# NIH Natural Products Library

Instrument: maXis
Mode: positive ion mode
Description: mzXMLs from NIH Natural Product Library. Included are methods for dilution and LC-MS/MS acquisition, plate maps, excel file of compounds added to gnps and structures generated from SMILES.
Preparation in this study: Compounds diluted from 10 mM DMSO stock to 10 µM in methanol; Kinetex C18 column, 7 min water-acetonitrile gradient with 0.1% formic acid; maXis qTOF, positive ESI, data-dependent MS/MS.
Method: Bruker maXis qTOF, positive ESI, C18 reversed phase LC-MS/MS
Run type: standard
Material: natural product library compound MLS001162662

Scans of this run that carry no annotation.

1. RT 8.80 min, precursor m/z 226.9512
118.0662 (39), 118.8764 (46), 158.0965 (40), 169.0821 (42), 183.0933 (56), 183.1283 (54), 185.1114 (54), 188.1369 (43), 196.1177 (41), 197.1084 (100), 198.1074 (70), 210.1129 (44), 224.1162 (40), 225.1364 (39)

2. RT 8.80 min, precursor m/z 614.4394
175.9535 (17), 255.2256 (26), 256.2266 (14), 283.2671 (28), 316.1310 (15), 334.1091 (23), 356.0686 (15), 502.3223 (42), 546.8369 (14), 611.4138 (21), 611.7108 (14), 612.3093 (15), 612.4223 (25), 614.4395 (100)

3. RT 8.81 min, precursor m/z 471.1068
109.0267 (36), 116.0526 (100), 129.9906 (27), 134.9993 (31), 146.8134 (29), 171.0652 (26), 172.1162 (73), 197.9672 (30), 260.1218 (27), 281.1787 (29), 315.1515 (26), 339.0642 (31), 416.2553 (27), 471.1084 (33)

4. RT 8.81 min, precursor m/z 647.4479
123.0022 (23), 184.8967 (24), 218.9145 (25), 226.9501 (34), 242.9335 (26), 349.1991 (25), 371.7295 (25), 391.0185 (25), 423.1954 (41), 535.3209 (27), 589.9916 (26), 645.3918 (24), 645.4953 (42), 647.4481 (100)

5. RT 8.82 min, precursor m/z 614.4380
256.2352 (17), 283.2686 (26), 390.1960 (20), 402.7871 (17), 428.2467 (28), 481.3797 (18), 502.3149 (52), 503.3345 (19), 533.3723 (19), 611.9128 (17), 612.3019 (19), 612.4160 (40), 612.9315 (17), 614.4381 (100)

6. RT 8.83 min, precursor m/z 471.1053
116.0525 (46), 128.1385 (29), 133.9804 (17), 158.9661 (17), 172.1153 (100), 172.1401 (23), 173.1070 (18), 174.1088 (17), 197.9757 (18), 206.0746 (17), 309.7688 (17), 330.1844 (18), 439.7735 (23), 469.3947 (18)

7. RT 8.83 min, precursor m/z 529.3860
107.9663 (54), 123.1182 (42), 140.1456 (42), 158.9605 (46), 191.1024 (46), 249.1462 (45), 251.0978 (56), 303.1453 (48), 342.2640 (65), 465.1905 (49), 482.3761 (100), 483.3925 (50), 496.1951 (42), 527.2809 (75)

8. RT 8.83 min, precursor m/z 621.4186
129.9881 (16), 143.1040 (14), 155.0804 (15), 226.9553 (28), 284.7142 (14), 309.3240 (17), 310.2909 (20), 317.6724 (15), 341.3624 (17), 370.2575 (15), 502.8588 (15), 537.7250 (15), 619.4186 (31), 621.4214 (100)

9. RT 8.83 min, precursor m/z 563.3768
158.9586 (23), 209.0396 (13), 226.9540 (31), 279.1167 (15), 281.2990 (12), 312.3277 (12), 377.2335 (13), 394.3158 (16), 434.7459 (12), 469.4371 (14), 507.2691 (13), 545.3115 (12), 561.3901 (28), 563.3741 (100)

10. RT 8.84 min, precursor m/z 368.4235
107.9652 (18), 140.1480 (14), 142.9422 (17), 185.1188 (15), 213.0122 (11), 224.0091 (15), 268.2546 (25), 275.9965 (14), 282.2721 (14), 284.2913 (25), 324.3192 (12), 325.3272 (25), 348.6564 (14), 368.4234 (100)

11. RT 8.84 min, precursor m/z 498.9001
133.0857 (58), 135.0006 (40), 158.9617 (100), 172.1212 (61), 175.0424 (49), 184.8897 (44), 199.1649 (51), 229.0025 (44), 252.8734 (48), 300.1517 (43), 421.2774 (53), 454.3337 (49), 495.5613 (40), 497.3271 (97)

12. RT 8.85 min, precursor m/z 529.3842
100.0742 (56), 105.0036 (53), 123.1161 (90), 140.1435 (75), 160.9673 (53), 199.1002 (63), 261.9870 (60), 284.2743 (53), 302.2033 (66), 342.2720 (96), 354.2307 (52), 407.2852 (54), 482.3825 (100), 497.8278 (57)

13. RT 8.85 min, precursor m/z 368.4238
102.0872 (19), 107.0922 (18), 132.8928 (21), 149.1329 (19), 174.0799 (22), 228.9933 (16), 253.2152 (15), 284.2911 (34), 286.1634 (20), 303.1243 (20), 311.1890 (17), 316.2442 (17), 323.2267 (15), 368.4268 (100)

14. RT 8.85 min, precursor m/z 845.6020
128.9530 (18), 129.9866 (17), 175.0265 (17), 186.1302 (17), 200.1463 (17), 207.1102 (17), 226.9504 (25), 279.0872 (54), 297.1023 (19), 430.9102 (18), 598.0099 (19), 623.3683 (17), 843.5829 (29), 845.6046 (100)

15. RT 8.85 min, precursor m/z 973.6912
216.9254 (30), 220.0379 (23), 226.9509 (78), 287.0865 (27), 351.1135 (30), 362.9248 (36), 430.9072 (33), 801.5557 (28), 803.5415 (26), 861.5748 (29), 913.6786 (37), 970.6860 (30), 971.7358 (24), 973.6899 (100)

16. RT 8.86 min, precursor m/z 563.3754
148.9336 (16), 158.9598 (46), 165.1302 (15), 216.9312 (15), 226.9463 (36), 282.2737 (15), 325.1763 (16), 358.1598 (14), 559.3814 (14), 560.3939 (18), 560.5135 (15), 561.3546 (14), 561.4033 (29), 563.3766 (100)

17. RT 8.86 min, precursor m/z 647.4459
139.9147 (59), 155.0630 (49), 197.9728 (57), 226.9530 (100), 235.0628 (64), 253.1329 (55), 290.2451 (55), 291.1166 (49), 352.7974 (53), 489.3511 (49), 535.3013 (53), 643.7070 (59), 644.5101 (52), 645.4931 (98)

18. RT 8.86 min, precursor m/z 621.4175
129.0254 (11), 130.0607 (15), 158.9668 (22), 281.9468 (13), 310.2978 (13), 371.1885 (12), 390.8413 (12), 419.2249 (20), 492.0008 (12), 493.3615 (14), 584.3728 (13), 619.3640 (12), 619.4177 (25), 621.4199 (100)

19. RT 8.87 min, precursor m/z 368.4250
100.9901 (33), 153.8040 (28), 157.1045 (26), 166.9897 (23), 201.1414 (28), 208.7719 (25), 218.1877 (40), 235.1451 (26), 246.1142 (25), 269.2529 (26), 305.3217 (31), 321.3080 (30), 324.3205 (31), 368.4272 (100)

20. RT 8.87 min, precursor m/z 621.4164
123.0839 (18), 132.9915 (15), 186.1301 (17), 281.1052 (13), 311.2920 (18), 340.3567 (15), 447.2677 (14), 541.3445 (16), 618.4633 (15), 618.9187 (15), 619.3578 (14), 619.3763 (16), 619.4254 (25), 621.4145 (100)

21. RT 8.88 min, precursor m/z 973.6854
181.8323 (16), 226.9520 (24), 252.9080 (16), 306.1022 (21), 333.1060 (27), 351.1131 (29), 362.9348 (22), 453.7438 (16), 546.8040 (17), 689.4100 (18), 862.6158 (23), 913.6612 (18), 970.7170 (24), 973.6956 (100)

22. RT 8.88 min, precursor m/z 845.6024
158.9639 (36), 177.0334 (19), 187.1253 (24), 197.9867 (20), 232.9102 (22), 234.1007 (19), 237.1117 (22), 279.0810 (34), 297.1045 (28), 301.8919 (19), 315.1337 (21), 417.2944 (34), 449.2525 (20), 845.6099 (100)

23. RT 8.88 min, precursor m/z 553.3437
117.1574 (27), 165.1276 (20), 166.0907 (24), 195.1683 (23), 225.1084 (22), 258.8809 (20), 298.3434 (31), 392.0147 (21), 497.2793 (92), 511.3203 (21), 539.3042 (21), 550.6291 (100), 551.3579 (36), 551.6289 (21)

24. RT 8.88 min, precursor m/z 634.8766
158.9651 (21), 196.9826 (25), 226.9529 (100), 245.0880 (21), 254.2487 (20), 265.9697 (24), 283.2583 (22), 310.3293 (22), 421.2036 (21), 439.1640 (23), 492.3451 (22), 598.9056 (22), 631.3344 (29), 632.5202 (21)

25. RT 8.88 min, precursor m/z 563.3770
134.9959 (13), 158.9665 (20), 184.8902 (15), 201.1301 (13), 226.9538 (19), 253.2722 (12), 253.9885 (13), 281.2898 (14), 385.1956 (12), 526.3486 (13), 560.5145 (20), 561.3992 (41), 561.5345 (16), 563.3754 (100)

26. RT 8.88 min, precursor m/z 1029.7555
158.9618 (33), 226.9505 (48), 243.9345 (33), 256.9630 (39), 261.1146 (34), 333.0994 (34), 370.1883 (35), 444.8926 (33), 465.8085 (34), 857.6094 (37), 917.6311 (42), 969.6794 (34), 1026.7095 (59), 1029.7424 (100)

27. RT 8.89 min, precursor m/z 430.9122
95.1001 (19), 158.9643 (38), 182.8967 (27), 213.1108 (20), 226.9557 (20), 235.1329 (19), 243.0714 (18), 297.2448 (17), 311.2941 (100), 312.3008 (37), 386.1767 (18), 429.1728 (22), 429.3229 (54), 429.3633 (23)

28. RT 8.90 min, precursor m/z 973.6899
158.9641 (17), 226.9531 (23), 261.1096 (17), 277.1150 (15), 305.1017 (16), 333.1057 (22), 333.2073 (15), 361.1605 (17), 689.4291 (18), 801.5463 (17), 913.6761 (17), 914.6737 (16), 970.8099 (29), 973.7006 (100)

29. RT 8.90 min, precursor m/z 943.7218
190.9097 (22), 226.9489 (42), 265.9581 (34), 320.8835 (29), 327.2036 (20), 379.9230 (20), 586.3663 (20), 702.4464 (22), 719.4822 (30), 831.5981 (20), 832.5770 (27), 940.1440 (22), 941.6853 (22), 943.7135 (100)

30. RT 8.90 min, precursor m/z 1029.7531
122.0922 (20), 197.9223 (20), 216.9165 (28), 226.9556 (45), 227.9613 (20), 276.9163 (23), 387.0259 (20), 461.2833 (23), 485.9096 (20), 583.8676 (20), 970.7603 (27), 1026.7576 (33), 1027.8025 (20), 1029.7510 (100)

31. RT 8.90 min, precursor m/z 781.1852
120.9797 (20), 122.0932 (25), 133.0190 (17), 155.0654 (17), 195.0765 (18), 197.9727 (17), 198.1184 (16), 523.3437 (16), 693.9921 (32), 699.8832 (17), 779.3530 (17), 779.4298 (29), 779.5142 (31), 781.1899 (100)

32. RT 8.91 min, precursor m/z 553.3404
105.0709 (23), 115.0130 (36), 124.1194 (23), 298.3471 (37), 497.2729 (61), 497.3044 (33), 499.8992 (25), 530.3470 (24), 541.0389 (23), 550.6306 (100), 551.0335 (33), 551.3518 (29), 551.6292 (64), 551.7089 (26)

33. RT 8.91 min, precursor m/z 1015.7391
175.9519 (32), 224.1042 (33), 226.9477 (47), 243.9345 (31), 265.9603 (43), 270.9781 (49), 329.2445 (36), 420.8809 (43), 427.1720 (32), 465.2330 (40), 569.2961 (38), 604.3832 (31), 781.1710 (39), 1015.7315 (100)

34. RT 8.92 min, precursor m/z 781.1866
122.0962 (50), 158.9749 (16), 220.9363 (15), 226.9558 (35), 256.2583 (17), 362.9404 (16), 372.1668 (16), 588.6866 (15), 592.8421 (15), 724.3029 (17), 744.0839 (18), 779.5146 (30), 779.5565 (25), 781.1885 (100)

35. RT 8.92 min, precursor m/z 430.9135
150.0262 (13), 158.9654 (32), 182.8885 (17), 213.0178 (17), 226.9740 (19), 283.2583 (19), 292.1878 (14), 307.2235 (12), 311.2970 (100), 312.2960 (18), 313.3025 (19), 376.2209 (19), 403.2262 (12), 429.3128 (20)

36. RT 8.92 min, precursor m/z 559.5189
113.0703 (15), 123.1147 (16), 161.1138 (25), 162.0195 (17), 215.0619 (22), 215.1262 (17), 243.9395 (15), 339.0457 (21), 346.2260 (19), 347.2119 (16), 393.2135 (19), 500.3041 (19), 556.3489 (16), 559.5143 (100)

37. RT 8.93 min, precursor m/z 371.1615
111.0476 (53), 160.1451 (38), 261.1402 (37), 282.2663 (48), 283.2661 (43), 296.2470 (41), 311.3117 (37), 312.2887 (39), 324.3255 (48), 325.3879 (55), 367.2072 (39), 368.4226 (100), 369.2811 (58), 371.1596 (43)

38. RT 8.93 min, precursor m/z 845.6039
130.0334 (33), 171.0859 (38), 207.1100 (37), 215.0707 (52), 226.9537 (79), 265.9632 (34), 279.0855 (65), 371.1577 (65), 440.9425 (34), 561.3344 (39), 562.3318 (46), 618.3889 (44), 843.5471 (58), 843.6032 (100)

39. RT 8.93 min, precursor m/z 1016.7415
159.0187 (34), 161.0582 (35), 226.9502 (81), 243.9363 (34), 312.1129 (34), 315.9503 (37), 338.9870 (41), 351.2512 (32), 362.9273 (49), 367.9055 (35), 903.6069 (53), 973.7389 (36), 1013.7758 (32), 1016.7371 (100)

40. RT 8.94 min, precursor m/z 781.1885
122.0971 (32), 135.0173 (14), 226.9517 (20), 243.9508 (21), 301.2143 (14), 355.0700 (15), 371.1678 (20), 439.1548 (18), 584.4927 (13), 711.1486 (13), 777.5557 (22), 779.4901 (16), 779.5439 (22), 781.1861 (100)

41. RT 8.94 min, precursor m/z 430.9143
95.0903 (29), 116.0527 (25), 128.1631 (33), 145.1300 (29), 158.9637 (34), 162.0574 (31), 239.1264 (24), 311.2947 (100), 312.2904 (22), 362.1748 (34), 387.2373 (30), 411.1784 (27), 428.3533 (24), 429.3103 (39)

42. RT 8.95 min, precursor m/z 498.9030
97.0627 (21), 129.9199 (21), 140.0842 (27), 140.1455 (31), 156.9847 (23), 157.1468 (33), 158.9615 (100), 191.0279 (27), 202.9010 (27), 226.9521 (41), 256.2264 (23), 442.9551 (28), 496.3320 (30), 497.2797 (23)

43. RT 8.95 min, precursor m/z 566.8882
117.0927 (23), 158.9660 (62), 187.9975 (26), 226.9508 (100), 226.9856 (22), 248.9041 (24), 269.2495 (21), 297.2755 (22), 311.3082 (26), 315.0523 (25), 414.6566 (31), 533.3120 (23), 564.3735 (37), 565.3448 (29)

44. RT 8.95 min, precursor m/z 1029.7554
169.1105 (27), 226.9541 (100), 243.9417 (57), 255.9939 (29), 261.1080 (26), 266.0000 (28), 406.1647 (27), 447.9017 (27), 521.2466 (28), 915.6307 (35), 969.7513 (27), 1026.7651 (52), 1026.7747 (44), 1029.7491 (98)

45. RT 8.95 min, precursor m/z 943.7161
158.9651 (41), 216.9182 (49), 226.9533 (75), 265.9653 (76), 279.1463 (37), 342.8825 (39), 362.9290 (51), 391.2882 (40), 463.3073 (39), 634.8899 (36), 658.4085 (36), 831.5925 (39), 832.6035 (47), 943.7180 (100)

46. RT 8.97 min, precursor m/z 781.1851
122.0941 (28), 130.0039 (22), 158.9654 (25), 222.1895 (26), 226.9559 (47), 288.1499 (32), 333.1128 (21), 693.9930 (23), 740.4563 (27), 777.5815 (33), 778.5402 (31), 778.6012 (26), 779.5068 (26), 781.1877 (100)

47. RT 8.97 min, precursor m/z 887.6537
136.0037 (10), 158.9665 (16), 200.9552 (10), 226.9534 (24), 265.9709 (10), 309.9927 (10), 377.1752 (10), 465.2289 (19), 533.2675 (14), 663.4061 (11), 775.5301 (28), 776.5154 (10), 777.4871 (11), 887.6591 (100)

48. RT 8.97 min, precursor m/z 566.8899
158.9627 (100), 184.8858 (40), 226.9492 (76), 277.1017 (36), 298.9217 (37), 311.3188 (40), 328.1691 (38), 339.1263 (35), 343.2033 (36), 400.4932 (37), 519.2674 (43), 563.3803 (60), 563.8432 (36), 564.4584 (35)

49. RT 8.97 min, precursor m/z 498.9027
158.9646 (100), 172.1163 (40), 190.1349 (36), 332.2198 (40), 335.1028 (46), 370.3491 (28), 382.0302 (30), 406.2213 (37), 412.3699 (30), 456.3422 (35), 474.0059 (28), 496.2656 (80), 496.3147 (36), 496.8422 (41)

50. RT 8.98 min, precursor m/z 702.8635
158.9653 (62), 193.1548 (26), 226.9521 (100), 227.9523 (43), 328.2124 (26), 605.6511 (27), 611.3708 (32), 639.2958 (30), 666.4255 (26), 668.3845 (29), 669.3419 (26), 669.4365 (28), 669.4768 (28), 669.9960 (29)

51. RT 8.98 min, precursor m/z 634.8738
129.9971 (25), 156.9872 (24), 158.9637 (62), 159.9626 (21), 184.8858 (21), 221.1138 (21), 226.9505 (100), 227.9504 (25), 253.2690 (21), 309.2993 (24), 495.1799 (21), 601.3386 (22), 612.0945 (20), 632.4050 (31)

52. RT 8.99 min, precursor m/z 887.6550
158.9622 (14), 173.0755 (15), 176.9354 (13), 216.9253 (24), 243.9512 (13), 362.9248 (32), 452.6760 (15), 560.5162 (13), 663.4089 (19), 701.4531 (12), 775.5432 (29), 776.5324 (23), 884.5837 (16), 887.6503 (100)

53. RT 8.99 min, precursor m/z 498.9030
129.9902 (34), 140.1469 (36), 156.9897 (48), 158.9631 (100), 161.0180 (40), 173.0152 (34), 191.1050 (36), 226.9523 (62), 268.1859 (35), 338.1447 (42), 430.2834 (35), 496.3055 (37), 496.3382 (43), 497.0551 (39)

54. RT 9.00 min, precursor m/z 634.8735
107.9651 (22), 122.0960 (32), 158.9644 (39), 197.9839 (21), 209.9411 (24), 214.0183 (20), 217.0748 (20), 226.9515 (100), 283.2583 (50), 310.3082 (24), 312.2958 (20), 632.4437 (23), 632.4821 (29), 633.3112 (20)

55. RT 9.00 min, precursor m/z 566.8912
158.9646 (73), 159.9638 (26), 181.8886 (25), 184.8939 (26), 217.1096 (34), 226.9546 (100), 228.9450 (26), 311.3223 (28), 327.1495 (27), 489.1176 (31), 547.4278 (28), 559.6542 (27), 563.3930 (38), 564.3989 (40)

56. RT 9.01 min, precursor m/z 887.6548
158.9659 (17), 197.9762 (17), 225.1392 (14), 226.9542 (25), 228.1536 (12), 243.9540 (17), 270.9734 (14), 276.0689 (14), 391.2781 (18), 552.2834 (16), 775.5358 (71), 776.5426 (15), 857.6078 (13), 887.6558 (100)

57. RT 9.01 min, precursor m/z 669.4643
97.0999 (11), 110.1225 (10), 140.1337 (9), 158.9637 (16), 162.9048 (10), 200.9523 (9), 226.9518 (20), 283.2635 (36), 283.3420 (10), 310.2906 (10), 311.2929 (33), 312.2971 (17), 623.5965 (8), 669.4667 (100)

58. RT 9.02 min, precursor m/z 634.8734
122.0965 (21), 135.0143 (28), 158.9409 (23), 158.9603 (81), 159.9721 (19), 226.9509 (100), 283.2599 (24), 311.1571 (19), 375.1870 (21), 508.9644 (19), 530.2414 (19), 553.2828 (20), 576.3841 (20), 632.5776 (24)

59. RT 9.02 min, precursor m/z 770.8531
108.0851 (23), 123.0772 (21), 135.0004 (33), 147.1149 (22), 158.9615 (79), 185.9834 (22), 226.9525 (100), 269.9750 (24), 311.1571 (22), 430.9167 (25), 527.9432 (29), 691.8656 (21), 713.5071 (22), 767.6839 (22)

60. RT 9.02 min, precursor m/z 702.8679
102.0932 (22), 158.9660 (75), 226.9196 (28), 226.9512 (100), 311.0062 (20), 327.1818 (23), 371.1559 (25), 430.9110 (29), 522.1057 (20), 669.9813 (35), 670.4492 (23), 672.3677 (26), 699.9847 (21), 700.4675 (24)

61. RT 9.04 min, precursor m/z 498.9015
132.9845 (29), 140.1478 (30), 158.9663 (100), 159.9713 (26), 172.1105 (53), 186.8884 (30), 226.9563 (39), 227.9702 (36), 375.2948 (30), 415.2686 (32), 429.3258 (30), 466.1217 (26), 496.3243 (32), 497.3167 (30)

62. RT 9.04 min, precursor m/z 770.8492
98.1343 (8), 132.9868 (10), 135.1114 (7), 158.9616 (31), 226.9506 (100), 329.0998 (8), 360.1321 (8), 362.9173 (14), 458.3083 (9), 494.8076 (7), 560.7845 (8), 598.3987 (7), 648.3300 (9), 730.4703 (10)

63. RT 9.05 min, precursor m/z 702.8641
158.9644 (90), 189.1645 (22), 226.9513 (100), 235.1724 (27), 276.9061 (21), 294.9738 (25), 297.0661 (21), 362.9271 (30), 372.1666 (26), 401.3019 (22), 480.3053 (23), 570.8021 (23), 681.4710 (26), 699.4737 (22)

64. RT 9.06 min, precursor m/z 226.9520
98.9581 (38), 126.9715 (39), 146.0954 (48), 170.0823 (49), 181.0920 (32), 183.0928 (44), 184.1070 (100), 185.1051 (50), 196.1038 (34), 198.1244 (46), 199.1195 (36), 206.0882 (46), 209.1086 (41), 224.1337 (43)

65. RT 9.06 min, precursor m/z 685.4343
184.8883 (17), 225.0464 (21), 243.9495 (17), 299.0636 (18), 311.2976 (21), 342.0460 (20), 354.2712 (18), 358.1516 (21), 359.0343 (26), 419.9824 (18), 568.6448 (19), 644.3119 (19), 683.8751 (17), 685.4330 (100)

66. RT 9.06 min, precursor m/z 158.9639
103.0526 (17), 117.0495 (60), 145.0739 (84), 145.9270 (33), 146.0866 (100)

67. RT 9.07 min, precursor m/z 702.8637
134.9379 (16), 158.9648 (16), 218.9191 (16), 226.9044 (22), 226.9528 (100), 227.9580 (20), 294.9270 (17), 389.6886 (16), 534.4426 (19), 661.4192 (16), 669.9434 (18), 669.9767 (20), 670.8815 (24), 699.9453 (17)

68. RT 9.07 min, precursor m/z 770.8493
108.0820 (13), 138.0351 (13), 142.0651 (18), 158.9655 (63), 182.0790 (14), 226.9507 (100), 243.9454 (19), 257.0871 (18), 294.9376 (18), 358.1516 (14), 362.9295 (19), 363.9113 (14), 378.8424 (12), 481.1952 (14)

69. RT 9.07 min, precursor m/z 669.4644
150.1454 (11), 158.9650 (16), 226.9521 (33), 283.2616 (34), 284.2741 (12), 311.2918 (50), 341.3384 (11), 362.9354 (17), 554.6688 (12), 665.9827 (11), 666.4320 (13), 666.4689 (12), 667.3942 (13), 669.4661 (100)

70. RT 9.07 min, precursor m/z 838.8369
128.9573 (13), 135.0512 (15), 145.0460 (19), 158.9636 (35), 172.1111 (16), 175.1330 (19), 226.9520 (100), 309.2778 (14), 324.0819 (13), 362.9224 (30), 375.1210 (13), 417.2581 (14), 677.8643 (13), 808.0033 (14)

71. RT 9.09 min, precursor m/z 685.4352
107.9692 (16), 129.9924 (13), 135.0004 (13), 158.9630 (17), 207.0441 (19), 215.1319 (13), 216.9281 (13), 225.0376 (16), 242.9270 (13), 248.8883 (14), 266.9876 (14), 341.0174 (22), 468.2728 (18), 685.4340 (100)

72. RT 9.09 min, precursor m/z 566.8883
122.0965 (12), 158.9644 (58), 201.1272 (13), 226.9524 (100), 227.9582 (22), 301.8847 (14), 341.1450 (13), 412.1474 (13), 542.9800 (21), 545.6547 (15), 546.3662 (11), 563.3690 (15), 564.3721 (14), 565.3515 (20)

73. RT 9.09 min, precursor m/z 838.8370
158.9650 (45), 210.8850 (11), 218.9378 (8), 226.9505 (100), 228.9514 (9), 294.9411 (13), 362.9247 (17), 383.8956 (8), 397.0867 (8), 401.9521 (10), 417.1243 (10), 430.9128 (15), 469.9368 (9), 758.9460 (10)

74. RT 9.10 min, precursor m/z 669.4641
129.9879 (13), 158.9644 (17), 169.9068 (15), 214.0997 (12), 226.9520 (30), 243.9399 (12), 283.2632 (42), 289.9058 (14), 311.2167 (12), 311.2922 (47), 312.2656 (15), 667.3776 (14), 667.4171 (15), 669.4713 (100)

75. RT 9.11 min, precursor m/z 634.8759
122.1000 (12), 140.0701 (14), 158.9638 (79), 184.8859 (13), 226.9503 (100), 228.9644 (14), 304.9671 (12), 311.2969 (21), 362.9153 (23), 451.2079 (16), 498.3074 (13), 559.2730 (15), 602.8087 (18), 609.3549 (12)

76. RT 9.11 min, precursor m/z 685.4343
97.1314 (21), 100.1140 (16), 129.9880 (16), 167.0565 (16), 207.0271 (18), 236.1504 (17), 312.2924 (18), 607.7985 (16), 648.3711 (18), 654.6299 (23), 668.4927 (18), 683.8013 (27), 683.9084 (20), 685.4354 (100)

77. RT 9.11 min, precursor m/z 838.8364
109.0121 (9), 158.9631 (30), 165.7933 (10), 226.9521 (100), 242.9260 (12), 270.2336 (10), 294.9407 (26), 362.9309 (43), 430.9110 (21), 431.9241 (14), 559.5555 (10), 566.8910 (10), 836.5611 (11), 837.0582 (10)

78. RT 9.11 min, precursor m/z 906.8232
158.9631 (20), 181.1834 (16), 226.9522 (100), 233.0986 (13), 285.2382 (14), 296.1135 (14), 329.2482 (18), 332.2489 (13), 362.9242 (38), 401.9260 (14), 430.9175 (34), 615.1267 (14), 622.8913 (15), 719.8320 (14)

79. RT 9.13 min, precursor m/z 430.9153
95.0903 (23), 134.0977 (30), 135.1207 (32), 155.8645 (31), 158.9621 (96), 159.9738 (44), 239.0925 (30), 301.1314 (25), 302.6807 (23), 311.2966 (100), 312.2991 (61), 365.1010 (25), 429.1940 (26), 429.3243 (54)

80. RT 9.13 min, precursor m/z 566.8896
158.9381 (9), 158.9629 (53), 161.9688 (9), 226.9513 (100), 226.9886 (9), 265.9535 (11), 430.9234 (10), 474.3524 (9), 487.2748 (10), 518.3423 (9), 559.3386 (9), 565.0251 (9), 565.3043 (12), 565.3591 (16)

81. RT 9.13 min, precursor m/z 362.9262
140.9832 (31), 158.9665 (100), 171.0911 (53), 208.8552 (5), 226.9513 (50), 229.1407 (32), 250.1837 (25), 306.1568 (31), 308.0473 (5), 324.3762 (39), 347.1227 (28), 348.1656 (39), 360.3551 (27), 361.2209 (44)

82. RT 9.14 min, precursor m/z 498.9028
134.8571 (26), 158.9666 (100), 159.9699 (31), 162.9327 (31), 164.9357 (32), 184.8858 (27), 195.1014 (27), 226.9518 (92), 329.2408 (26), 375.3450 (33), 435.1812 (28), 443.2399 (31), 496.3416 (25), 497.3434 (28)

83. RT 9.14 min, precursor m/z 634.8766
158.9633 (87), 161.8877 (11), 197.2116 (13), 226.9495 (100), 231.0882 (11), 277.1414 (12), 310.3186 (14), 381.2019 (12), 569.2958 (16), 598.4025 (14), 609.6887 (11), 611.0262 (13), 632.9104 (13), 634.8728 (11)

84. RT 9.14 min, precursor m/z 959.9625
147.0669 (29), 158.9663 (34), 195.9949 (27), 226.9505 (100), 227.9492 (27), 240.9612 (29), 265.9643 (34), 316.1909 (24), 327.8951 (27), 388.8565 (26), 542.9847 (39), 543.8199 (33), 649.2681 (26), 918.7227 (25)

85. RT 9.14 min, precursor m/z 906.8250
158.9632 (27), 158.9839 (15), 226.9519 (100), 283.2693 (11), 291.1374 (11), 294.9372 (28), 355.3213 (13), 362.9282 (60), 430.9178 (26), 488.4793 (11), 498.8978 (14), 503.1063 (14), 524.8289 (12), 678.8550 (11)

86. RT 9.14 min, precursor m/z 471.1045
114.8870 (26), 116.0522 (100), 117.0626 (27), 130.0106 (31), 134.0263 (26), 162.9429 (22), 172.1150 (56), 173.1202 (24), 184.9182 (22), 190.0635 (24), 226.9436 (25), 277.1613 (23), 367.0736 (23), 400.0430 (23)

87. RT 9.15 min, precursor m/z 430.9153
156.1354 (11), 158.9614 (42), 184.8776 (13), 202.8300 (12), 218.2110 (12), 271.8980 (15), 289.1405 (12), 311.2953 (100), 312.2979 (11), 356.3387 (13), 365.1238 (13), 375.9545 (13), 411.3236 (13), 429.3265 (24)

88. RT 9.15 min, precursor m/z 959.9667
106.9541 (32), 226.9505 (100), 230.9261 (33), 242.9284 (35), 305.1303 (30), 311.9300 (33), 313.2601 (45), 378.9087 (34), 430.9027 (40), 436.8602 (32), 450.7468 (30), 566.8890 (33), 596.7883 (34), 668.8988 (32)

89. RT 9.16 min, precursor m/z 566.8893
158.9659 (57), 161.0177 (16), 173.1618 (14), 226.9517 (100), 227.9536 (14), 230.9278 (14), 290.2584 (16), 362.9364 (16), 366.9020 (15), 371.1920 (17), 413.2392 (15), 534.3281 (16), 563.3795 (31), 564.3805 (19)

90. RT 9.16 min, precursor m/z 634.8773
158.9629 (63), 199.1281 (9), 226.9531 (100), 227.9582 (8), 228.9585 (11), 271.9243 (9), 283.2677 (23), 364.8918 (8), 460.2875 (9), 480.2574 (8), 601.3578 (9), 632.0693 (9), 632.3583 (19), 632.4423 (9)

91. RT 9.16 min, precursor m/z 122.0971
106.0655 (96), 107.0726 (86), 120.0794 (33), 122.0938 (100)
